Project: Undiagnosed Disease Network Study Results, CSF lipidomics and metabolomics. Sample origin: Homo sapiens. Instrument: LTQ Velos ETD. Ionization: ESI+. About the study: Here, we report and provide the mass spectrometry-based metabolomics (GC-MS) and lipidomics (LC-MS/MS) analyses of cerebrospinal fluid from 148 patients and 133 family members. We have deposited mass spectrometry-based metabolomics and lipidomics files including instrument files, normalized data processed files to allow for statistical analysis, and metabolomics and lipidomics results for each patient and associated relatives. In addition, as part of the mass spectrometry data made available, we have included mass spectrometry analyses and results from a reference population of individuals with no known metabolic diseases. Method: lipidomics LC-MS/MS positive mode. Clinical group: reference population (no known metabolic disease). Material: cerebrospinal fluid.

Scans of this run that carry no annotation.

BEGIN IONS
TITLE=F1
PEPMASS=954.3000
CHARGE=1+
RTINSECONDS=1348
237.060 10
238.046 3
239.052 2
683.247 3
903.775 6
904.606 27
905.348 100
END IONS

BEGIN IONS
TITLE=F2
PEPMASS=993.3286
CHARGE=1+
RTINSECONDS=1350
740.477 9
821.579 8
822.841 11
827.825 14
831.020 12
853.712 12
871.600 8
905.059 76
907.729 33
918.589 9
929.807 17
932.892 24
933.631 46
934.568 9
935.625 41
974.847 55
975.729 100
976.753 37
END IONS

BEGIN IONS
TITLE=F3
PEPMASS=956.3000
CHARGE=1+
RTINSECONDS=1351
163.061 5
207.070 3
223.064 5
225.058 2
237.080 100
238.081 41
239.077 47
240.078 7
241.074 2
311.099 3
312.098 3
313.095 4
END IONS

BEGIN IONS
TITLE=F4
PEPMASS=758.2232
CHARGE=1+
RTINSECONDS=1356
147.066 19
149.045 59
207.033 10
221.085 49
225.044 27
239.096 12
267.000 8
281.052 100
285.011 13
299.063 60
326.967 14
341.019 73
344.977 16
355.071 40
359.030 45
415.038 49
429.090 12
475.005 7
END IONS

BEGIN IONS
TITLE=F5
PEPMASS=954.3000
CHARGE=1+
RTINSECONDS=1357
163.061 5
207.070 3
223.064 4
237.080 100
238.080 24
239.076 20
311.098 6
END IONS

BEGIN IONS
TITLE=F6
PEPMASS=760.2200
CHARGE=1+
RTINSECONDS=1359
147.066 26
149.045 78
184.074 28
221.085 53
225.043 26
281.052 100
282.052 39
283.049 36
299.062 58
301.059 24
341.018 58
342.019 31
343.016 35
355.071 35
359.029 35
415.038 29
416.038 24
417.035 34
END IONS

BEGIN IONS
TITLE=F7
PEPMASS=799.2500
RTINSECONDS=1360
184.074 100
739.693 8
781.667 18
END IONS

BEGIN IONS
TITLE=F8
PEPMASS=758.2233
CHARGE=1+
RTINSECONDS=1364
147.066 18
149.045 52
207.033 10
221.085 51
225.043 25
239.096 11
266.999 6
281.052 100
285.010 10
299.062 62
326.966 13
341.019 74
344.977 16
355.071 48
359.030 45
415.038 54
429.090 16
475.006 7
END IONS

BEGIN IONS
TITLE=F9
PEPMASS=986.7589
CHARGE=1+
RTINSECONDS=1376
120.966 15
148.130 2
222.280 2
254.248 100
282.280 20
374.208 10
375.212 5
492.261 3
559.711 3
634.533 5
635.543 10
653.606 17
731.492 3
732.498 4
733.518 15
734.483 3
777.607 6
940.672 3
END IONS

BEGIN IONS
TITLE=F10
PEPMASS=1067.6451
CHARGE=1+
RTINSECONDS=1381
787.330 17
843.396 76
899.458 92
955.520 100
1011.584 18
END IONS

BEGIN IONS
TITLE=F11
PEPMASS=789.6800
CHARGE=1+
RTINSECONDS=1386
184.063 100
185.063 27
186.069 10
733.391 5
771.798 26
END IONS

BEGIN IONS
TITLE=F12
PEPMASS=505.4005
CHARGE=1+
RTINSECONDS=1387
243.070 3
253.229 7
393.145 6
407.376 5
417.288 6
431.485 4
445.373 13
446.190 3
447.245 11
453.804 4
459.484 4
464.162 3
469.780 5
475.310 14
487.335 29
488.340 21
496.856 63
505.397 100
END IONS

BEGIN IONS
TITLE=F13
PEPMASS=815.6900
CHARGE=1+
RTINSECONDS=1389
184.031 100
184.996 30
186.061 10
796.661 4
797.695 34
798.628 2
END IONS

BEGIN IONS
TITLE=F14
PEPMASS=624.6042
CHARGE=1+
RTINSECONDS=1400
239.202 27
289.252 20
384.210 15
436.405 16
442.523 15
550.509 33
564.385 55
565.268 26
566.451 70
567.473 39
568.337 57
578.571 13
588.578 15
606.704 100
607.445 19
608.399 19
615.724 48
616.664 24
END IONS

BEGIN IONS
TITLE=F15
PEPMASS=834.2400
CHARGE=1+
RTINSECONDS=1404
147.066 18
149.045 52
221.085 72
225.043 25
239.096 16
267.000 20
281.052 62
282.052 22
283.049 23
285.011 25
299.063 32
301.060 16
341.018 26
343.017 15
355.071 100
356.071 51
357.069 62
417.036 18
END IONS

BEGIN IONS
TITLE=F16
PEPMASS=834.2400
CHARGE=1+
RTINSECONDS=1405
221.109 6
266.987 8
269.027 5
281.052 23
282.041 9
283.048 11
299.037 6
355.069 100
356.079 59
357.062 70
429.168 9
430.049 8
431.094 14
503.132 12
504.113 8
505.104 23
579.134 8
817.240 14
END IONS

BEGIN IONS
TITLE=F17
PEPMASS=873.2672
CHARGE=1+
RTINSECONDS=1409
309.311 43
420.786 18
504.186 12
505.289 17
710.530 100
711.642 32
795.746 25
796.612 11
799.616 11
812.646 16
813.643 59
814.621 71
815.510 11
827.743 15
829.438 11
844.141 13
854.719 62
855.743 49
END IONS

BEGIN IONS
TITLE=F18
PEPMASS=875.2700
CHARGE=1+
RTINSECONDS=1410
691.661 14
703.631 9
712.627 37
713.656 18
728.361 12
751.967 11
761.794 9
788.950 11
790.096 21
815.659 99
816.712 100
817.728 13
831.827 10
840.812 16
856.755 25
857.734 47
858.474 9
866.330 16
END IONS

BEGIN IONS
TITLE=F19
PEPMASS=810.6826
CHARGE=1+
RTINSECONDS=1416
103.931 5
133.087 7
135.107 5
173.096 6
184.074 100
198.090 12
209.971 6
247.205 9
262.254 16
264.269 15
418.467 5
425.471 6
451.527 6
523.790 6
552.804 6
627.595 24
749.313 6
789.134 6
END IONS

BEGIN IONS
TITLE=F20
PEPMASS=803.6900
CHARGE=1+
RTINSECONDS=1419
184.038 100
184.986 27
186.008 7
785.670 24
END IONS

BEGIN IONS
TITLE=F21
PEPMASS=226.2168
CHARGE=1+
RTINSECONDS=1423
86.082 85
100.135 100
123.114 19
127.125 5
140.161 7
141.080 49
142.048 3
150.156 20
152.143 3
166.099 78
167.172 48
169.208 7
180.139 4
184.200 15
192.895 3
208.232 31
209.106 14
END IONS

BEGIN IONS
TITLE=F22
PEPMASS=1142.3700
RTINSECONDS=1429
514.329 22
550.415 45
620.425 41
762.537 24
789.699 35
797.620 100
798.561 43
801.674 22
856.615 44
860.286 29
885.524 52
886.959 23
902.888 34
1056.788 27
1060.857 36
1085.652 24
1096.035 23
1125.128 67
END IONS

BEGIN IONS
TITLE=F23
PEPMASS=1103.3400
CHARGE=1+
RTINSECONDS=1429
1052.597 3
1054.203 100
END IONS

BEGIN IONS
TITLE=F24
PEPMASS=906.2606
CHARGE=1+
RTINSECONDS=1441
147.066 16
149.045 49
184.074 9
207.033 15
221.085 77
225.044 38
239.096 22
267.000 19
281.052 56
285.011 31
299.063 34
341.019 93
344.977 8
355.071 100
359.030 62
400.986 22
415.038 19
429.090 28
END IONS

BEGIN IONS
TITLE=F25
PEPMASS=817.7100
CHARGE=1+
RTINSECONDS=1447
184.020 100
185.003 25
186.050 8
798.945 3
799.717 26
800.647 2
END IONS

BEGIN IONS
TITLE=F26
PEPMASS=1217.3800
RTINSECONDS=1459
546.315 45
715.617 36
773.090 70
910.637 44
933.427 42
953.590 44
1025.030 74
1041.141 35
1061.430 82
1085.225 100
1089.746 51
1130.020 38
1132.907 53
1160.684 50
1172.023 55
1177.193 46
1192.276 37
1199.560 62
END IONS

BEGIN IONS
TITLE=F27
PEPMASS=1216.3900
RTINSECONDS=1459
572.361 22
653.723 23
789.725 18
802.052 19
854.654 20
933.826 19
991.628 33
1022.782 21
1128.843 35
1131.057 23
1141.001 54
1154.506 20
1156.280 24
1172.641 63
1180.650 39
1189.044 25
1197.883 100
1200.151 20
END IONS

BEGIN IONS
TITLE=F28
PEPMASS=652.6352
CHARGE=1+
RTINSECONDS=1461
284.319 7
297.342 47
309.326 11
311.315 35
342.257 9
385.417 15
567.176 7
577.740 7
582.021 9
593.191 11
594.617 19
595.524 7
606.478 8
608.327 7
634.458 54
635.383 100
643.484 21
644.291 9
END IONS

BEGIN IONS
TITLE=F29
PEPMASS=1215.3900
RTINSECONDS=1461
731.463 20
845.927 20
853.009 80
1065.542 59
1098.981 20
1111.828 20
1126.705 21
1130.142 67
1151.853 20
1155.004 21
1156.808 100
1157.633 32
1158.252 23
1174.096 25
1179.393 25
1180.803 25
1197.140 24
1197.879 52
END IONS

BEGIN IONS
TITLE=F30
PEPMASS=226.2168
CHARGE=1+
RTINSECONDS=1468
72.067 5
100.117 100
141.099 45
150.155 12
154.136 5
155.169 5
166.089 75
167.170 71
191.209 2
208.166 36
209.123 11
END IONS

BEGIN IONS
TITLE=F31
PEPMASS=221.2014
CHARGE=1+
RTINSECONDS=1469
121.111 6
133.134 6
135.148 5
136.160 17
137.060 5
147.108 6
149.153 12
155.014 6
160.977 35
161.929 52
163.167 31
165.094 18
175.193 24
179.175 36
180.126 8
193.092 20
203.121 100
204.189 31
END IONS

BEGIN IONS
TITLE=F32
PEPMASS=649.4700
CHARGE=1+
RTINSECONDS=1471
147.118 1
189.165 1
347.179 5
348.182 6
349.185 1
385.231 1
386.234 2
403.241 1
404.245 2
441.293 9
442.297 20
443.300 5
592.402 7
593.405 3
649.467 100
END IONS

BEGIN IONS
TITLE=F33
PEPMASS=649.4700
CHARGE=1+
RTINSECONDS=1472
385.287 6
386.310 8
441.368 52
442.342 100
443.335 10
591.551 5
592.450 34
593.417 5
END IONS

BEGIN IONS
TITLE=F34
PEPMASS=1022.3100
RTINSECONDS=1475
627.341 13
673.897 10
763.037 8
824.901 9
839.706 15
852.769 9
893.751 10
906.183 14
932.651 10
936.734 11
962.075 25
963.061 29
963.724 100
978.660 20
986.576 17
1003.955 55
1004.868 19
1005.805 8
END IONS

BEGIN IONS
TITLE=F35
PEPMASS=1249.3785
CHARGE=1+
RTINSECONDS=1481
93.879 2
163.061 5
184.942 3
207.068 7
223.064 9
225.046 4
229.121 2
229.858 2
237.080 100
238.081 21
239.077 11
273.136 3
305.794 2
311.101 5
312.110 3
355.060 3
686.849 2
961.963 3
END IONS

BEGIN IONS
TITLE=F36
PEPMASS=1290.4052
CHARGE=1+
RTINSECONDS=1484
358.019 23
719.293 21
1034.543 16
1050.866 18
1067.611 13
1124.896 10
1141.022 10
1148.371 10
1149.495 17
1158.301 55
1161.723 23
1200.997 12
1205.577 60
1227.967 12
1232.160 14
1249.458 20
1272.369 69
1273.099 100
END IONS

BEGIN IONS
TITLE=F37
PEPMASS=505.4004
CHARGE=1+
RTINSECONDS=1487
253.185 10
283.117 4
285.187 4
335.162 4
375.064 6
417.284 4
420.734 6
429.524 4
445.073 17
446.133 6
447.116 13
461.400 5
463.338 3
469.118 8
487.382 35
488.280 22
497.108 63
505.394 100
END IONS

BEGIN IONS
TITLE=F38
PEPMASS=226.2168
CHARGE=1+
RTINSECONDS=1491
72.106 10
86.117 81
100.097 100
123.161 14
127.111 5
141.103 58
143.167 2
150.176 16
152.038 2
154.186 4
165.190 4
166.085 95
167.192 57
168.172 29
194.186 2
208.168 26
209.149 10
END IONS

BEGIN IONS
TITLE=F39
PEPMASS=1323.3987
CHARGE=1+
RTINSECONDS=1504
110.063 2
112.011 3
207.068 4
211.085 3
223.065 12
225.047 4
237.080 100
238.082 11
239.076 11
242.947 3
268.743 3
467.762 3
521.495 3
572.665 3
621.688 2
655.801 4
712.099 3
808.064 3
END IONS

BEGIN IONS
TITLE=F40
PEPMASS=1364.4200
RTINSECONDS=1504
826.970 14
851.659 75
920.464 38
963.863 25
1019.887 18
1021.764 29
1136.124 19
1154.633 19
1214.199 24
1229.497 16
1261.569 20
1264.870 20
1304.973 81
1306.304 35
1309.524 29
1318.065 28
1326.598 32
1346.784 100
END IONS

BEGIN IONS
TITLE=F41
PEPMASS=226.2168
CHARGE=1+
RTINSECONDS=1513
100.140 100
125.133 2
141.141 56
142.159 4
150.167 13
166.195 84
167.168 63
169.210 9
180.174 4
184.208 6
185.057 2
198.105 3
208.148 20
END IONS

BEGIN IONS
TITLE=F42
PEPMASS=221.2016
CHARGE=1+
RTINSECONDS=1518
133.057 6
136.157 12
139.043 5
147.190 5
159.172 7
161.057 27
162.016 32
163.195 11
164.184 5
165.156 11
175.195 27
177.138 7
178.196 6
180.070 6
193.229 15
203.130 100
204.173 26
208.937 11
END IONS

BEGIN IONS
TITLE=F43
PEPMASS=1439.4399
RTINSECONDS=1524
902.825 41
1115.244 58
1140.386 40
1208.878 27
1317.383 42
1326.311 26
1352.901 33
1371.419 29
1373.059 51
1374.264 30
1374.984 51
1381.851 100
1387.303 43
1388.694 46
1396.910 79
1409.808 45
1420.924 40
1421.810 36
END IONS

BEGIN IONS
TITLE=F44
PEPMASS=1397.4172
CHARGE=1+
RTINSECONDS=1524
131.082 4
201.084 4
214.275 4
223.064 14
237.080 100
238.081 13
239.078 8
281.050 5
296.173 4
433.159 6
621.390 4
794.521 4
1189.489 4
1387.042 5
END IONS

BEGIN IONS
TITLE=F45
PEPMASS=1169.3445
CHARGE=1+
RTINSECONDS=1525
519.208 22
531.802 9
826.514 7
886.511 9
1004.034 8
1014.863 11
1031.050 9
1035.296 9
1085.553 9
1111.810 10
1113.728 35
1114.331 16
1132.131 11
1138.717 11
1139.740 12
1152.475 100
1153.385 16
1161.985 10
END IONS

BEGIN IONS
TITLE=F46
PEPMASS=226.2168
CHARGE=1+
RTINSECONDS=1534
72.095 10
86.102 87
100.119 100
123.153 15
126.132 2
127.098 4
136.150 2
138.154 2
141.118 60
142.140 3
148.112 2
152.085 3
155.205 7
166.117 75
167.153 70
168.183 38
180.161 5
208.133 26
END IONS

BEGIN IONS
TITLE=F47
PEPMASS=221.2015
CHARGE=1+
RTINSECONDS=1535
109.129 8
119.063 7
151.092 6
162.102 40
163.148 12
165.170 11
175.091 20
177.220 30
179.143 25
180.074 7
193.159 18
193.975 4
203.221 100
204.068 52
207.060 3
209.150 6
211.027 3
219.200 3
END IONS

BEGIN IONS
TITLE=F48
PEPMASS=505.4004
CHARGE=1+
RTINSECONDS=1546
223.060 7
253.111 31
281.203 9
283.030 8
339.413 8
341.255 8
417.263 15
421.113 8
433.175 7
444.273 9
445.233 27
446.235 8
447.223 43
448.313 7
469.293 11
487.473 61
488.424 46
497.101 100
END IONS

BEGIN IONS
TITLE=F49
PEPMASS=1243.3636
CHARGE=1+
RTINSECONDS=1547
631.375 7
824.711 12
1000.743 15
1036.348 6
1071.863 8
1109.598 7
1110.680 10
1112.876 8
1143.385 7
1159.662 9
1172.042 7
1184.952 8
1186.317 7
1200.635 18
1208.661 21
1214.002 7
1225.998 100
1226.988 68
END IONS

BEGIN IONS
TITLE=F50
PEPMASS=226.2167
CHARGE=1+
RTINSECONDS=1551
100.131 81
138.151 2
140.137 9
141.170 53
144.132 3
150.179 12
151.945 3
154.132 2
155.184 4
166.129 100
167.155 53
168.156 32
184.145 11
185.107 7
208.208 18
209.188 17
END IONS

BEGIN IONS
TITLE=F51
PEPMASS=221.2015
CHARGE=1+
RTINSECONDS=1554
125.126 5
133.126 9
135.105 5
136.099 8
161.102 61
162.033 46
164.180 13
165.156 26
173.094 11
175.208 14
177.107 6
179.097 24
180.119 9
191.146 6
193.208 45
203.108 100
204.100 36
209.076 6
END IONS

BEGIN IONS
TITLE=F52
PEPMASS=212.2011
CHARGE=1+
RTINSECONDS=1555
58.084 8
100.119 100
114.156 7
123.129 39
126.146 14
127.144 11
128.012 5
136.109 4
139.163 5
141.123 87
142.121 5
151.144 4
153.170 44
155.169 8
169.204 11
170.143 10
194.162 29
195.181 14
END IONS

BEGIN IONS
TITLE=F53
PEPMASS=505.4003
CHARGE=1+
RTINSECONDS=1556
253.017 15
267.095 5
269.015 4
277.158 4
345.084 4
421.159 6
423.399 4
431.188 4
445.207 9
445.986 6
447.208 18
448.214 4
469.316 5
470.280 4
487.476 32
488.350 17
497.021 66
505.403 100
END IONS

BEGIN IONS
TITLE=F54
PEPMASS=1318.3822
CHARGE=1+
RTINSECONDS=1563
611.450 32
774.872 39
1036.800 26
1169.076 27
1224.384 20
1227.850 39
1229.079 22
1231.475 25
1237.806 25
1260.527 51
1262.080 32
1276.267 26
1276.885 36
1278.226 25
1283.047 55
1284.907 34
1300.896 100
1302.158 93
END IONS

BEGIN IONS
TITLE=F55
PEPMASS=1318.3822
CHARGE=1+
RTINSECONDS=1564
676.544 28
705.609 46
730.311 28
1168.806 27
1176.969 31
1202.138 26
1227.961 35
1232.966 70
1256.103 27
1258.449 56
1272.718 44
1273.803 39
1276.510 45
1283.258 28
1287.926 50
1299.151 47
1299.908 100
1300.904 73
END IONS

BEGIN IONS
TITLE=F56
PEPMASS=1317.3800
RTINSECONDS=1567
993.761 11
996.963 13
1135.238 12
1139.936 10
1166.564 21
1174.987 13
1199.423 12
1229.855 11
1232.347 10
1257.021 24
1258.975 15
1260.033 13
1260.654 13
1272.572 16
1280.646 16
1281.443 18
1298.909 100
1299.909 72
END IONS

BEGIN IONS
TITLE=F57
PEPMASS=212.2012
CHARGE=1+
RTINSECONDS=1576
58.064 3
72.105 47
86.095 100
100.131 48
108.118 3
114.129 3
123.131 13
124.057 5
141.182 44
152.050 29
154.171 11
155.161 7
170.211 10
179.227 2
184.144 2
193.229 2
194.150 17
195.150 7
END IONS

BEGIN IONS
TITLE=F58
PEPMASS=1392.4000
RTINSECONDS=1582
711.633 37
1002.150 25
1030.069 22
1038.942 27
1072.970 20
1192.531 23
1242.893 21
1246.847 31
1274.695 23
1289.870 24
1318.358 19
1327.145 50
1331.715 33
1334.305 26
1340.018 40
1356.930 91
1374.064 89
1375.068 100
END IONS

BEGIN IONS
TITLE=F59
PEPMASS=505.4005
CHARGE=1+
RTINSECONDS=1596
253.013 25
281.192 7
282.156 8
283.102 7
343.082 5
361.372 4
417.130 6
420.203 6
429.416 5
431.112 5
445.177 15
446.219 6
447.273 19
463.342 5
487.485 37
488.312 17
497.015 65
505.406 100
END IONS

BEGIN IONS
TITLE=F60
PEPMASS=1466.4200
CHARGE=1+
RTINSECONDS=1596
821.571 24
1127.890 29
1132.854 16
1147.530 28
1275.010 22
1301.050 17
1329.134 18
1330.887 24
1335.812 18
1340.377 17
1373.891 15
1382.214 33
1386.082 18
1404.811 18
1407.104 22
1409.281 25
1449.172 41
1449.847 100
END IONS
